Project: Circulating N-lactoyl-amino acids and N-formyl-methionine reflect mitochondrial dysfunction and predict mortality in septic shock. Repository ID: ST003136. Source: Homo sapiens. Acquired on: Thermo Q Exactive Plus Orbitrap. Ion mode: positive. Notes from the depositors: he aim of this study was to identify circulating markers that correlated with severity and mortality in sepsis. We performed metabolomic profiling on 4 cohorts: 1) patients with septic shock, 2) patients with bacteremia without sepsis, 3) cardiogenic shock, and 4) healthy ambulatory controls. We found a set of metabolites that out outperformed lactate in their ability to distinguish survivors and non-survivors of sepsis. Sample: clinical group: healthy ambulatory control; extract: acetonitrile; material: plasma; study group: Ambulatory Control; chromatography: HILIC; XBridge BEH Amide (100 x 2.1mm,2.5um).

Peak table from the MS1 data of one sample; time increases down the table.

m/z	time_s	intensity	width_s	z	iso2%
679.222	245	1.4e5	6	-	-
203.081	245	1.3e5	8	-	-
360.131	245	1.2e5	5	-	-
427.159	245	1.1e5	10	-	-
786.599	245	1.1e5	18	-	-
285.144	245	1.0e5	5	-	-
145.076	245	8.9e4	8	-	-
560.306	245	8.6e4	6	-	-
333.022	245	8.4e4	5	-	-
333.078	245	7.9e4	11	-	-
559.093	245	7.4e4	5	-	-
228.076	245	7.3e4	7	-	-
649.259	245	7.0e4	5	-	-
158.060	245	4.5e4	5	-	-
118.061	245	4.4e4	6	-	-
307.144	246	1.4e5	5	-	-
319.981	246	1.1e5	5	-	-
156.102	246	6.6e4	5	-	-
235.071	246	6.0e4	5	-	-
611.343	246	5.6e4	5	-	-
95.060	246	5.0e4	13	-	-
806.567	246	4.8e4	16	-	-
290.034	246	4.5e4	10	-	-
305.186	246	3.1e4	8	-	-
190.086	247	6.6e5	6	1	-
77.038	247	3.5e5	6	-	-
207.112	247	3.2e5	6	-	-
758.568	247	2.3e5	18	1	-
102.046	247	1.9e5	7	-	-
188.049	247	1.7e5	6	-	-
158.117	247	1.6e5	12	-	-
119.073	247	1.3e5	7	-	-
784.582	247	1.3e5	6	-	-
477.213	247	1.2e5	7	-	-
198.062	247	1.1e5	5	-	-
105.070	247	1.1e5	6	-	-
520.338	247	1.1e5	9	-	-
430.161	247	1.0e5	9	-	-
99.066	247	1.0e5	47	-	-
79.054	247	1.0e5	3	-	-
110.071	247	9.5e4	23	-	-
287.160	247	8.8e4	5	-	-
810.598	247	8.0e4	18	-	-
280.120	247	7.9e4	7	-	-
104.062	247	7.8e4	7	-	-
136.062	247	6.8e4	71	-	-
244.062	247	6.4e4	7	-	-
128.107	247	6.1e4	49	-	-
524.370	247	6.0e4	11	-	-
115.075	247	5.8e4	6	-	-
183.102	247	5.5e4	8	-	-
307.115	247	5.2e4	8	-	-
112.076	247	5.0e4	14	-	-
761.585	247	4.4e4	18	-	-
115.095	247	3.8e4	69	-	-
501.198	247	3.7e4	9	-	-
422.194	247	3.2e4	9	-	-
94.065	248	8.2e5	6	-	-
91.054	248	8.0e5	6	1	-
167.083	248	6.8e5	7	-	-
595.348	248	6.6e5	7	1	-
192.105	248	4.9e5	6	-	-
253.056	248	4.8e5	7	1	-
175.079	248	3.5e5	6	-	-
247.048	248	3.0e5	6	-	-
394.068	248	2.8e5	5	-	-
782.568	248	2.0e5	9	1	-
291.031	248	1.9e5	11	-	-
436.121	248	1.9e5	5	-	-
93.070	248	1.9e5	5	-	-
359.111	248	1.7e5	7	-	-
148.076	248	1.4e5	7	-	-
174.055	248	1.2e5	9	-	-
288.107	248	1.2e5	5	-	-
173.081	248	9.8e4	6	-	-
428.172	248	9.8e4	6	-	-
236.171	248	9.7e4	7	-	-
214.143	248	8.7e4	13	-	-
288.085	248	4.1e4	8	-	-
108.044	248	3.2e4	29	-	-
303.095	249	8.1e5	5	-	-
136.076	249	5.9e5	7	-	-
296.149	249	2.3e5	12	1	-
166.075	249	2.3e5	6	-	-
85.028	249	2.2e5	8	-	-
130.050	249	1.7e5	11	-	-
163.086	249	1.6e5	6	-	-
203.053	249	1.6e5	8	-	-
261.094	249	1.4e5	7	-	-
397.110	249	1.2e5	6	-	-
156.077	249	1.1e5	46	-	-
226.082	249	1.1e5	7	-	-
275.123	249	1.0e5	5	-	-
220.064	249	9.0e4	8	-	-
228.026	249	7.4e4	8	-	-
376.125	249	7.3e4	3	-	-
130.096	249	7.2e4	14	-	-
206.045	249	7.0e4	11	-	-
358.999	249	6.0e4	5	-	-
71.048	249	5.1e4	6	-	-
